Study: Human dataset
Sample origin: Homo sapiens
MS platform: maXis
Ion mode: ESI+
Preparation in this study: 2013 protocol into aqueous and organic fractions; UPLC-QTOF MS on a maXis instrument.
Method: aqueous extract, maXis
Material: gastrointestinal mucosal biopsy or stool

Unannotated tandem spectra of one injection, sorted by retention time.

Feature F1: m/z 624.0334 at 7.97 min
peakList <- data.frame(Mz = c(125.990, 245.939, 269.937, 287.947, 290.925, 331.953, 351.958, 353.957, 393.970, 413.976, 415.971, 455.986, 457.981, 475.992, 477.989, 478.986, 540.005, 541.008, 558.015, 559.017, 622.029, 624.035),
  height = c(1, 1, 1, 1, 1, 3, 2, 1, 4, 3, 3, 3, 1, 4, 6, 1, 14, 2, 5, 1, 100, 3))

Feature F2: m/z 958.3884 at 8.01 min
peakList <- data.frame(Mz = c(110.068, 120.080, 121.083, 129.101, 130.051, 132.079, 136.073, 141.100, 143.116, 159.092, 171.080, 186.124, 187.073, 201.121, 204.082, 221.095, 226.119, 228.134, 231.098, 244.126, 245.097, 257.187, 276.133, 283.141, 284.201, 308.197, 346.154, 385.216, 479.776, 484.260, 490.278, 492.288, 529.305, 550.246, 555.272, 824.009),
  height = c(26, 100, 14, 58, 18, 18, 41, 15, 16, 19, 23, 18, 16, 35, 29, 17, 19, 25, 17, 15, 15, 17, 17, 14, 15, 16, 14, 17, 16, 16, 15, 15, 14, 17, 17, 15))

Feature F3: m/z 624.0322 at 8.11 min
peakList <- data.frame(Mz = c(269.935, 289.943, 331.954, 351.961, 393.969, 413.977, 415.975, 455.987, 457.982, 475.993, 477.988, 540.006, 541.009, 558.015, 622.029, 624.031),
  height = c(1, 2, 2, 1, 3, 2, 2, 3, 1, 3, 5, 11, 2, 4, 100, 2))

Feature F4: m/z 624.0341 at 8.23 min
peakList <- data.frame(Mz = c(212.914, 247.934, 289.941, 291.937, 331.953, 351.959, 353.954, 373.963, 393.970, 413.976, 415.970, 455.986, 475.994, 477.988, 540.005, 541.007, 558.015, 622.029, 624.034),
  height = c(1, 1, 2, 1, 2, 1, 1, 1, 5, 3, 2, 4, 4, 5, 13, 2, 5, 100, 3))

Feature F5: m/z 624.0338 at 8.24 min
peakList <- data.frame(Mz = c(289.943, 331.953, 351.958, 393.969, 413.975, 415.970, 455.986, 457.981, 475.992, 477.988, 540.006, 541.005, 558.017, 622.029, 624.033),
  height = c(2, 2, 1, 3, 2, 2, 3, 1, 4, 6, 13, 2, 5, 100, 2))

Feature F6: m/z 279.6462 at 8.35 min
peakList <- data.frame(Mz = c(62.095, 104.107, 118.919, 124.999, 130.023, 133.891, 134.029, 136.929, 139.032, 149.025, 154.940, 156.883, 157.893, 159.008, 161.161, 162.947, 166.061, 168.959, 174.133, 179.096, 179.933, 180.956, 181.026, 181.959, 182.025, 184.071, 190.047, 196.062, 198.966, 210.970, 222.022, 224.103, 225.102, 238.974, 240.102, 258.042),
  height = c(17, 19, 39, 42, 31, 17, 16, 35, 16, 25, 45, 35, 16, 18, 16, 42, 35, 19, 20, 18, 21, 25, 35, 23, 18, 100, 17, 17, 26, 22, 16, 18, 17, 18, 40, 16))

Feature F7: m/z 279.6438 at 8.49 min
peakList <- data.frame(Mz = c(95.082, 97.967, 98.984, 104.106, 112.989, 114.914, 118.921, 121.103, 124.998, 130.021, 135.013, 135.924, 136.930, 146.994, 149.021, 154.939, 162.945, 163.014, 163.955, 166.060, 172.949, 177.933, 180.955, 184.072, 185.078, 192.954, 195.069, 198.969, 210.964, 213.964, 216.972, 217.991, 228.977, 237.019, 240.098, 243.130),
  height = c(6, 7, 19, 45, 36, 7, 23, 7, 29, 7, 6, 9, 39, 6, 7, 19, 50, 11, 15, 23, 16, 7, 54, 100, 11, 36, 7, 13, 26, 7, 10, 9, 12, 7, 15, 7))

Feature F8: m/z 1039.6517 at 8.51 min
peakList <- data.frame(Mz = c(104.105, 184.069, 185.072, 337.263, 502.319, 503.320, 520.329, 521.331, 522.335, 534.343, 542.311, 623.426, 1039.652),
  height = c(14, 24, 2, 1, 4, 2, 100, 27, 5, 1, 3, 1, 10))

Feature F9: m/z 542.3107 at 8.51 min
peakList <- data.frame(Mz = c(104.105, 105.108, 124.997, 146.978, 166.058, 181.023, 184.069, 185.072, 258.104, 337.197, 337.265, 338.268, 359.246, 361.264, 439.217, 483.238, 484.240, 485.242, 502.319, 526.317, 542.310),
  height = c(24, 2, 5, 9, 1, 2, 100, 5, 3, 1, 5, 2, 1, 1, 1, 41, 10, 3, 1, 4, 7))

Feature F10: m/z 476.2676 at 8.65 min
peakList <- data.frame(Mz = c(109.101, 120.964, 136.927, 137.134, 143.084, 154.944, 160.978, 166.203, 176.991, 184.068, 192.955, 194.998, 199.117, 210.970, 252.917, 263.231, 264.229, 282.275, 308.940, 313.270, 314.271, 337.269, 353.261, 364.969, 394.176, 415.218, 416.219, 433.226, 434.232, 435.226, 436.857, 449.189, 457.192, 458.190, 466.244, 476.273),
  height = c(5, 6, 8, 3, 4, 5, 4, 3, 7, 3, 10, 14, 4, 3, 5, 4, 4, 5, 5, 51, 14, 13, 8, 3, 3, 22, 5, 100, 20, 6, 3, 6, 5, 4, 4, 7))

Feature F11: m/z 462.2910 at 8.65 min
peakList <- data.frame(Mz = c(61.961, 93.073, 105.067, 121.097, 133.104, 135.114, 136.102, 136.996, 137.136, 140.139, 142.024, 155.010, 163.148, 164.148, 165.148, 169.031, 191.170, 194.180, 198.048, 220.205, 247.242, 279.136, 290.280, 291.283, 292.296, 293.030, 308.290, 308.333, 309.291, 310.295, 330.929, 388.256, 389.257, 444.279, 445.282, 462.289),
  height = c(6, 6, 11, 8, 5, 5, 5, 5, 5, 6, 7, 15, 6, 6, 5, 5, 5, 5, 6, 8, 15, 6, 100, 32, 6, 5, 65, 8, 18, 5, 5, 20, 7, 9, 7, 28))

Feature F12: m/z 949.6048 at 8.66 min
peakList <- data.frame(Mz = c(104.105, 184.069, 185.073, 478.316, 479.320, 496.328, 497.331, 498.333),
  height = c(9, 22, 1, 5, 2, 100, 27, 6))

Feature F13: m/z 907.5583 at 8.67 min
peakList <- data.frame(Mz = c(102.050, 104.104, 120.079, 129.097, 136.073, 142.025, 159.082, 177.798, 183.106, 184.069, 184.108, 185.081, 216.058, 276.142, 282.272, 283.169, 313.266, 314.269, 315.274, 319.132, 326.160, 356.143, 387.178, 393.230, 436.272, 437.271, 451.254, 454.281, 455.284, 456.287, 478.226, 480.196, 496.325, 497.329, 518.309, 700.325),
  height = c(3, 3, 5, 3, 5, 4, 3, 2, 3, 5, 2, 2, 4, 2, 13, 3, 100, 19, 5, 2, 3, 3, 3, 10, 24, 8, 2, 86, 17, 5, 3, 2, 12, 4, 4, 2))

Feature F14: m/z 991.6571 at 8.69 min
peakList <- data.frame(Mz = c(104.105, 184.070, 185.073, 478.320, 479.324, 496.333, 497.334, 498.337, 510.346, 599.427, 991.655),
  height = c(12, 25, 2, 6, 1, 100, 29, 4, 1, 1, 14))

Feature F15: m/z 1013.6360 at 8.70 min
peakList <- data.frame(Mz = c(104.105, 105.107, 146.979, 184.070, 459.240, 460.242, 461.246, 478.321, 496.329, 497.330, 510.344, 515.304, 518.312, 519.316, 520.322, 521.331, 599.422, 763.466, 763.969, 1010.623, 1011.129, 1013.637),
  height = c(31, 1, 1, 8, 36, 9, 2, 2, 16, 3, 3, 3, 100, 28, 10, 3, 1, 2, 1, 1, 2, 14))

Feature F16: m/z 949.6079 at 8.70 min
peakList <- data.frame(Mz = c(104.105, 184.069, 185.073, 258.102, 478.320, 496.330, 497.333, 498.336),
  height = c(11, 26, 1, 1, 5, 100, 27, 5))

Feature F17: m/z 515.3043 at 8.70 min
peakList <- data.frame(Mz = c(104.104, 105.110, 123.113, 124.997, 146.978, 162.943, 163.014, 164.990, 176.987, 180.953, 184.069, 192.954, 198.963, 212.046, 221.220, 236.977, 240.094, 260.918, 313.266, 314.271, 316.945, 415.213, 419.179, 431.175, 437.193, 449.187, 450.189, 459.239, 460.241, 475.197, 478.249, 478.318, 479.322, 485.766, 486.266, 515.308),
  height = c(32, 2, 1, 2, 22, 3, 1, 1, 2, 3, 3, 1, 1, 1, 1, 2, 2, 1, 28, 2, 1, 3, 2, 1, 1, 2, 1, 100, 10, 1, 2, 7, 2, 1, 1, 2))

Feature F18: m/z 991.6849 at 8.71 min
peakList <- data.frame(Mz = c(104.108, 184.075, 185.077, 478.334, 479.337, 496.347, 497.348, 498.351, 510.358, 599.444, 991.683),
  height = c(13, 27, 2, 6, 1, 100, 31, 4, 1, 1, 13))

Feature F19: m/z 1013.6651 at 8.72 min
peakList <- data.frame(Mz = c(104.108, 105.111, 184.074, 459.252, 460.256, 461.260, 478.332, 496.343, 497.346, 510.360, 515.316, 518.327, 519.330, 520.337, 521.343, 762.989, 763.487, 1010.658, 1011.160, 1013.667),
  height = c(27, 2, 6, 32, 6, 1, 1, 12, 2, 2, 2, 100, 27, 9, 1, 1, 1, 1, 1, 14))

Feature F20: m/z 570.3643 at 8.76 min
peakList <- data.frame(Mz = c(49.959, 71.936, 95.084, 102.093, 104.108, 107.087, 125.000, 129.073, 135.120, 140.070, 140.831, 145.992, 146.984, 168.009, 184.076, 185.078, 199.041, 240.037, 245.009, 257.252, 258.110, 313.276, 313.317, 362.325, 369.298, 385.273, 387.292, 427.123, 433.188, 463.223, 475.217, 496.359, 509.271, 552.351, 553.476, 570.366),
  height = c(2, 2, 2, 2, 27, 2, 10, 3, 2, 4, 2, 2, 3, 2, 100, 8, 3, 2, 2, 2, 4, 6, 2, 2, 2, 3, 2, 2, 3, 2, 2, 2, 5, 4, 2, 15))

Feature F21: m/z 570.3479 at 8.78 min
peakList <- data.frame(Mz = c(91.054, 104.105, 105.109, 111.077, 124.997, 128.037, 135.112, 140.066, 140.169, 141.070, 145.095, 146.981, 155.007, 163.015, 166.063, 177.091, 184.071, 185.072, 220.034, 240.095, 258.103, 313.268, 314.269, 363.278, 385.270, 387.285, 417.329, 431.188, 475.207, 479.331, 509.256, 510.260, 552.337, 553.341, 568.326, 570.348),
  height = c(3, 19, 3, 3, 5, 3, 3, 3, 3, 4, 3, 5, 3, 3, 4, 3, 100, 7, 3, 4, 5, 6, 4, 3, 3, 3, 3, 3, 4, 3, 19, 17, 3, 3, 6, 22))

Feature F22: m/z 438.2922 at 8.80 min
peakList <- data.frame(Mz = c(98.981, 99.115, 111.880, 112.996, 121.060, 124.013, 135.079, 141.973, 142.023, 155.008, 156.011, 187.089, 189.155, 198.050, 262.059, 264.947, 266.280, 267.283, 277.908, 284.291, 284.330, 285.290, 297.001, 297.278, 312.930, 313.268, 321.223, 328.874, 363.091, 364.257, 394.918, 395.009, 420.279, 421.272, 433.134, 438.294),
  height = c(5, 3, 3, 3, 3, 5, 3, 3, 3, 21, 3, 3, 3, 4, 3, 3, 100, 23, 3, 28, 4, 8, 3, 3, 3, 3, 3, 3, 3, 11, 3, 3, 8, 3, 4, 13))

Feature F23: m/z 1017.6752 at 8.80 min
peakList <- data.frame(Mz = c(104.106, 120.077, 126.052, 129.098, 184.070, 185.073, 186.071, 198.089, 204.079, 262.114, 270.106, 271.153, 289.124, 326.167, 457.206, 459.239, 460.242, 478.327, 494.313, 496.333, 497.335, 504.346, 518.315, 519.319, 520.321, 521.313, 522.276, 522.348, 523.348, 524.352, 544.327, 546.377, 568.329, 1013.639, 1014.643, 1017.672),
  height = c(31, 7, 4, 6, 100, 5, 8, 4, 8, 5, 6, 4, 4, 5, 5, 18, 11, 7, 4, 76, 22, 4, 27, 15, 8, 4, 4, 49, 13, 7, 8, 6, 5, 5, 5, 17))

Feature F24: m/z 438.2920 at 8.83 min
peakList <- data.frame(Mz = c(98.093, 98.985, 104.025, 105.950, 124.013, 136.013, 142.029, 151.048, 154.938, 155.008, 156.011, 158.036, 163.943, 170.025, 173.021, 195.051, 198.052, 209.081, 213.160, 214.951, 240.098, 266.280, 267.284, 268.289, 284.163, 284.291, 285.295, 296.933, 339.216, 364.256, 364.316, 365.260, 390.188, 420.285, 421.288, 438.291),
  height = c(3, 2, 1, 1, 3, 1, 2, 1, 1, 8, 1, 1, 1, 1, 1, 1, 1, 1, 1, 1, 1, 100, 21, 4, 1, 29, 8, 1, 1, 10, 1, 2, 1, 6, 2, 8))

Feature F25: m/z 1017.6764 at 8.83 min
peakList <- data.frame(Mz = c(101.066, 104.105, 120.080, 124.998, 129.100, 136.072, 138.049, 146.976, 157.133, 159.091, 184.070, 185.074, 186.073, 200.142, 204.083, 249.116, 298.130, 326.162, 327.165, 438.284, 459.243, 478.319, 496.333, 497.340, 499.360, 518.313, 519.320, 520.365, 522.347, 523.346, 524.352, 544.329, 558.264, 603.304, 902.477, 1017.673),
  height = c(6, 20, 7, 6, 10, 7, 6, 4, 6, 7, 100, 8, 5, 4, 5, 6, 4, 6, 5, 8, 11, 4, 77, 18, 4, 19, 16, 4, 24, 14, 9, 6, 5, 4, 4, 17))

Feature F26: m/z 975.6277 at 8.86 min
peakList <- data.frame(Mz = c(104.105, 110.070, 120.080, 129.098, 136.072, 143.085, 155.077, 173.122, 184.070, 185.073, 204.080, 228.131, 245.118, 284.293, 296.156, 314.275, 339.283, 340.286, 438.289, 439.305, 459.185, 459.245, 478.323, 480.301, 482.304, 482.352, 496.332, 497.335, 497.449, 498.338, 500.254, 518.312, 519.317, 522.355, 524.267, 540.376),
  height = c(10, 3, 4, 5, 4, 2, 2, 2, 23, 2, 2, 2, 3, 3, 3, 2, 8, 3, 5, 2, 2, 2, 6, 5, 2, 3, 100, 26, 3, 4, 2, 3, 2, 2, 2, 2))

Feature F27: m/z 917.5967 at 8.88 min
peakList <- data.frame(Mz = c(120.079, 129.100, 155.010, 159.090, 171.111, 184.073, 187.144, 198.051, 201.123, 216.061, 265.252, 266.283, 267.288, 268.282, 284.295, 285.299, 308.292, 339.288, 340.292, 341.295, 359.151, 395.251, 419.255, 420.283, 438.296, 439.299, 462.297, 463.300, 480.307, 481.310, 482.258, 482.315, 518.319, 729.272, 822.877, 895.501),
  height = c(5, 4, 5, 3, 2, 2, 2, 2, 2, 7, 3, 15, 3, 2, 12, 2, 7, 100, 24, 2, 2, 3, 8, 6, 56, 20, 18, 5, 91, 22, 2, 3, 2, 2, 2, 2))

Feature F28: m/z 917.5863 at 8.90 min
peakList <- data.frame(Mz = c(110.070, 120.078, 129.101, 132.077, 136.073, 141.097, 142.023, 155.007, 157.132, 159.087, 184.069, 198.048, 216.059, 258.141, 265.248, 266.281, 267.285, 284.289, 308.289, 339.284, 340.286, 341.292, 364.251, 417.141, 419.248, 420.278, 421.281, 438.292, 439.293, 462.290, 463.294, 480.301, 481.305, 482.303, 522.343, 544.326),
  height = c(5, 6, 3, 4, 4, 3, 3, 8, 3, 5, 8, 5, 5, 3, 4, 12, 4, 10, 7, 100, 27, 4, 4, 3, 12, 11, 3, 55, 12, 25, 9, 78, 22, 5, 4, 4))

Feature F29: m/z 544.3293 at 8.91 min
peakList <- data.frame(Mz = c(98.983, 104.039, 104.105, 105.109, 119.082, 124.996, 135.113, 136.093, 146.979, 148.981, 155.011, 166.060, 184.070, 184.987, 185.073, 258.105, 315.894, 339.282, 340.287, 363.049, 363.283, 370.040, 441.231, 442.235, 457.187, 483.247, 484.808, 485.258, 485.402, 486.259, 486.331, 487.268, 488.733, 528.335, 542.312, 544.331),
  height = c(2, 1, 31, 2, 1, 4, 1, 1, 17, 1, 1, 2, 51, 1, 4, 3, 1, 18, 3, 1, 3, 1, 4, 2, 1, 2, 1, 100, 2, 24, 2, 4, 1, 3, 1, 14))

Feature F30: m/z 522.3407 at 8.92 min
peakList <- data.frame(Mz = c(104.104, 105.107, 124.996, 166.057, 184.068, 185.070, 258.101, 339.277, 504.328, 505.330, 522.339),
  height = c(21, 1, 8, 3, 100, 7, 3, 4, 5, 1, 22))

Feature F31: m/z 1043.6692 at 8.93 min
peakList <- data.frame(Mz = c(104.103, 184.067, 185.070, 258.101, 504.329, 505.332, 522.338, 523.342, 524.342, 536.350, 544.322, 625.436, 1043.669),
  height = c(13, 29, 2, 1, 6, 1, 100, 26, 5, 2, 2, 1, 13))

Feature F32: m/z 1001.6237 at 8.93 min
peakList <- data.frame(Mz = c(104.103, 184.067, 185.070, 339.280, 480.327, 481.327, 482.339, 504.329, 505.332, 522.337, 523.340, 524.343, 544.314),
  height = c(10, 24, 2, 2, 7, 1, 1, 6, 1, 100, 31, 5, 2))

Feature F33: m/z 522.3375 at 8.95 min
peakList <- data.frame(Mz = c(104.103, 105.105, 124.995, 166.055, 184.067, 185.069, 186.069, 258.099, 339.275, 504.324, 505.328, 522.335),
  height = c(23, 1, 8, 3, 100, 7, 1, 3, 5, 5, 1, 21))

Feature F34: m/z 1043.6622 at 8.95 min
peakList <- data.frame(Mz = c(104.103, 184.065, 185.068, 504.325, 505.328, 522.335, 523.336, 524.339, 536.351, 544.314, 625.430, 1043.662),
  height = c(14, 25, 2, 5, 1, 100, 27, 4, 1, 2, 2, 11))

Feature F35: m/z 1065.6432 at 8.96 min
peakList <- data.frame(Mz = c(104.102, 105.106, 129.096, 136.069, 143.112, 146.975, 155.109, 184.065, 198.083, 204.074, 243.125, 314.088, 317.134, 339.277, 367.126, 485.243, 486.248, 487.249, 504.329, 505.319, 522.333, 523.338, 536.347, 537.347, 541.304, 541.810, 544.315, 545.318, 546.322, 547.334, 560.346, 569.273, 802.474, 803.460, 847.396, 1065.644),
  height = c(31, 2, 2, 2, 2, 2, 2, 11, 1, 1, 1, 1, 1, 1, 1, 31, 12, 1, 1, 1, 15, 5, 2, 1, 1, 2, 100, 29, 5, 2, 1, 1, 2, 1, 1, 16))

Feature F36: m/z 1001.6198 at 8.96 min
peakList <- data.frame(Mz = c(104.102, 120.075, 129.096, 136.071, 184.065, 185.068, 187.107, 226.110, 258.098, 337.000, 339.273, 375.692, 480.324, 480.374, 481.327, 482.341, 496.319, 504.322, 505.328, 522.334, 523.336, 524.339, 525.346, 544.314, 545.317),
  height = c(14, 1, 2, 1, 23, 3, 1, 1, 3, 1, 2, 1, 7, 1, 4, 2, 1, 5, 2, 100, 28, 5, 1, 2, 1))

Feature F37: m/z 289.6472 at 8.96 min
peakList <- data.frame(Mz = c(124.995, 127.987, 130.020, 130.973, 134.040, 136.924, 162.937, 163.003, 168.065, 170.906, 180.073, 182.092, 183.095, 184.065, 188.913, 195.949, 196.922, 197.104, 198.108, 199.137, 199.930, 206.914, 210.919, 213.917, 214.930, 236.977, 237.981, 240.091, 252.934, 255.994, 256.993, 257.998, 258.997, 270.991, 274.006, 282.000),
  height = c(44, 15, 15, 23, 14, 20, 14, 19, 14, 20, 38, 24, 64, 100, 34, 15, 23, 15, 23, 15, 33, 44, 16, 26, 21, 14, 69, 47, 21, 69, 15, 18, 19, 19, 24, 17))

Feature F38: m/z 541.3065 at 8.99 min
peakList <- data.frame(Mz = c(104.102, 105.106, 113.132, 124.995, 135.113, 136.923, 146.084, 146.976, 152.049, 162.940, 166.057, 175.046, 176.981, 184.063, 185.070, 204.945, 240.092, 282.001, 339.207, 339.274, 340.276, 361.253, 441.221, 445.180, 457.179, 475.199, 476.201, 485.242, 486.245, 504.253, 504.326, 505.338, 511.766, 517.737, 538.321, 541.307),
  height = c(31, 2, 2, 3, 3, 3, 2, 16, 2, 4, 2, 2, 2, 12, 3, 2, 3, 3, 3, 18, 3, 3, 4, 3, 3, 5, 4, 100, 14, 4, 9, 4, 5, 3, 3, 3))

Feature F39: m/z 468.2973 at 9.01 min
peakList <- data.frame(Mz = c(83.977, 91.053, 98.982, 111.115, 123.114, 124.009, 136.061, 140.062, 142.020, 149.125, 155.007, 169.063, 173.016, 175.007, 178.164, 181.022, 184.070, 198.049, 216.056, 244.996, 253.245, 271.254, 292.297, 293.295, 296.288, 297.291, 327.281, 327.358, 328.285, 329.284, 329.809, 389.827, 407.245, 408.243, 463.232, 465.305),
  height = c(3, 3, 3, 3, 5, 3, 3, 3, 3, 3, 7, 3, 4, 3, 3, 3, 3, 4, 5, 3, 6, 3, 5, 4, 22, 4, 100, 3, 23, 4, 3, 3, 5, 4, 3, 5))

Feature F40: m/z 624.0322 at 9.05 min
peakList <- data.frame(Mz = c(125.993, 289.942, 331.953, 351.960, 393.970, 413.976, 415.971, 455.987, 457.982, 475.993, 477.988, 540.005, 541.008, 558.016, 622.029, 624.034),
  height = c(1, 1, 1, 1, 3, 2, 2, 2, 1, 3, 6, 14, 2, 5, 100, 4))
